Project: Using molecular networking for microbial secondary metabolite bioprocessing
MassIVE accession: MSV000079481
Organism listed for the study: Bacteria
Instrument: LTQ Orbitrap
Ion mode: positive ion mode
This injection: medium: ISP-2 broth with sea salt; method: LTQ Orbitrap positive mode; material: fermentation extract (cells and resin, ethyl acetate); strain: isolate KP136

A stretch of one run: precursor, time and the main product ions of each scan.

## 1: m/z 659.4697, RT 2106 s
#mz,I
199.1839,4
252.0932,6
273.8177,27
331.1720,4
375.1978,100
376.2015,15
448.1640,4
571.4155,8
645.3555,8
659.4686,12

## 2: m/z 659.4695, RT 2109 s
#mz,I
273.8176,23
331.1713,4
375.1975,100
376.2010,13
571.4157,8
645.3571,5
659.4669,19

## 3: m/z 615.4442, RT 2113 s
#mz,I
252.0866,6
272.2000,7
273.8182,9
284.0784,7
329.2577,7
331.1717,100
332.1755,14
448.1577,7
527.3870,6
615.4407,18

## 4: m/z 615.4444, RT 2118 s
#mz,I
168.9716,6
204.2031,10
273.8175,55
284.0779,9
331.1715,100
332.1423,6
332.1745,7
414.9574,6
527.3894,8
615.4414,13

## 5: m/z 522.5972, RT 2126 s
#mz,I
204.2008,6
270.3149,78
271.3189,10
273.8179,43
298.3459,100
299.3494,18
311.2933,6
329.2473,6
463.3027,15
505.4070,18

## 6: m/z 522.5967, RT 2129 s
#mz,I
204.2005,8
252.0717,7
270.3148,80
271.3182,17
273.8175,38
284.0778,7
298.3458,100
299.3504,16
463.3016,15
505.4071,14

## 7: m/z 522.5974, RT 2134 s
#mz,I
199.1673,8
204.2042,7
270.3145,76
273.8174,53
284.0776,8
298.3457,100
299.3492,13
329.2363,10
448.1298,12
463.3016,26

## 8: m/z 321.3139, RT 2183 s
#mz,I
163.1481,5
199.1751,5
204.2061,4
233.2241,4
252.0800,5
264.1042,5
273.8175,33
284.0772,5
303.3035,100

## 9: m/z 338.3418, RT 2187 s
#mz,I
163.1477,4
226.2158,6
240.2315,5
254.2472,6
268.2628,6
273.8177,11
303.3036,66
304.3068,5
321.3140,100
322.3182,7

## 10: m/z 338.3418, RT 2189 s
#mz,I
226.2165,5
240.2315,4
254.2470,7
268.2629,6
273.8179,16
303.3036,72
304.3070,18
321.3141,100
322.3175,29

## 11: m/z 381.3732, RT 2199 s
#mz,I
273.8176,16
345.3497,6
363.3607,100

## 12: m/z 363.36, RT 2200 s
#mz,I
199.1792,8
204.2032,9
207.0098,6
237.2209,8
252.0870,9
273.8174,58
284.0771,9
329.2545,12
334.9044,8
345.3500,100

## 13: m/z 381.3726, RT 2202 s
#mz,I
273.8180,14
345.3512,8
363.3613,100

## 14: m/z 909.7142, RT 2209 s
#mz,I
264.1040,11
273.8178,62
284.0783,15
333.2024,21
448.1613,13
627.4579,100
628.4600,37
645.3496,14
653.4730,49
654.4791,15

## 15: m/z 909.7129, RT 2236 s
#mz,I
252.0662,8
273.8179,53
329.2279,10
333.2028,20
448.1145,10
627.4578,100
628.4603,30
645.2851,8
653.4728,49
654.4746,14

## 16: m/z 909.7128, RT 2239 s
#mz,I
273.8177,49
284.0783,10
329.2348,10
333.2029,22
627.4578,100
628.4597,28
645.2981,11
651.9461,8
653.4732,47
654.4789,15

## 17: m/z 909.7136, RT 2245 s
#mz,I
252.0719,10
273.8174,59
329.2359,7
333.2021,21
627.4567,100
628.4601,29
645.3093,11
653.4730,58
654.4772,18
756.2446,7

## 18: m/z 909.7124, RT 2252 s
#mz,I
273.8174,50
329.2464,11
333.2025,26
448.1436,8
599.4968,7
627.4573,100
628.4590,27
645.3228,13
653.4719,42
654.4749,12

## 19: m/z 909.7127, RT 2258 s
#mz,I
264.1027,10
273.8177,67
284.0768,15
333.2019,24
448.1667,11
627.4571,100
628.4603,31
645.3607,13
653.4726,40
654.4791,19

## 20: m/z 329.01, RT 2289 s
#mz,I
98.9842,16
174.9920,34
176.9892,15
250.9999,52
252.0028,7
252.9969,100

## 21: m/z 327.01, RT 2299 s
#mz,I
98.9842,9
174.9921,30
250.9999,100
273.8179,11

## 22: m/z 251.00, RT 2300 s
#mz,I
98.9843,70
174.9921,100
199.1752,6
204.2034,5

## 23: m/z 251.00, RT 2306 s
#mz,I
98.9843,73
174.9922,100
199.1822,4
204.1995,5

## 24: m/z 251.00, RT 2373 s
#mz,I
98.9843,78
174.9922,100

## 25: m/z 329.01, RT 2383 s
#mz,I
98.9843,13
174.9922,37
176.9892,15
251.0001,55
252.0035,9
252.9970,100
273.8182,10

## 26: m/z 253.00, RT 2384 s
#mz,I
61.9808,5
69.0141,4
98.9843,100
107.9658,4
152.0389,5
161.0737,4
174.9921,75
176.9892,72
204.2027,7
233.2847,4

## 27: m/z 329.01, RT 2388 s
#mz,I
98.9842,12
174.9921,33
176.9890,17
250.9999,55
252.0035,7
252.9969,100
273.8179,10

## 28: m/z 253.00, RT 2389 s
#mz,I
98.9843,100
142.0209,5
163.0198,4
174.9922,69
175.9954,5
176.9892,75
177.8448,5
204.2064,6
218.0232,5

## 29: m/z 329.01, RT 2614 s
#mz,I
98.9843,14
174.9921,32
176.9892,17
251.0001,52
252.0034,7
252.9970,100
273.8185,9

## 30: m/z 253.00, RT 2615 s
#mz,I
98.9842,100
174.9920,61
176.9889,66
199.1801,5

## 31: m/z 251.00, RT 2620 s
#mz,I
98.9843,74
174.9922,100

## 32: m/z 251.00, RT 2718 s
#mz,I
98.9843,80
174.9922,100

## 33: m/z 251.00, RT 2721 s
#mz,I
98.9843,77
174.9922,100

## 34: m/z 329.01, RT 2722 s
#mz,I
98.9843,14
174.9921,33
176.9891,15
251.0000,54
252.0036,6
252.9969,100
273.8182,9

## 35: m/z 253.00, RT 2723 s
#mz,I
98.9843,100
174.9922,72
176.9891,60
204.2009,5

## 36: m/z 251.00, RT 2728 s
#mz,I
98.9842,71
174.9920,100
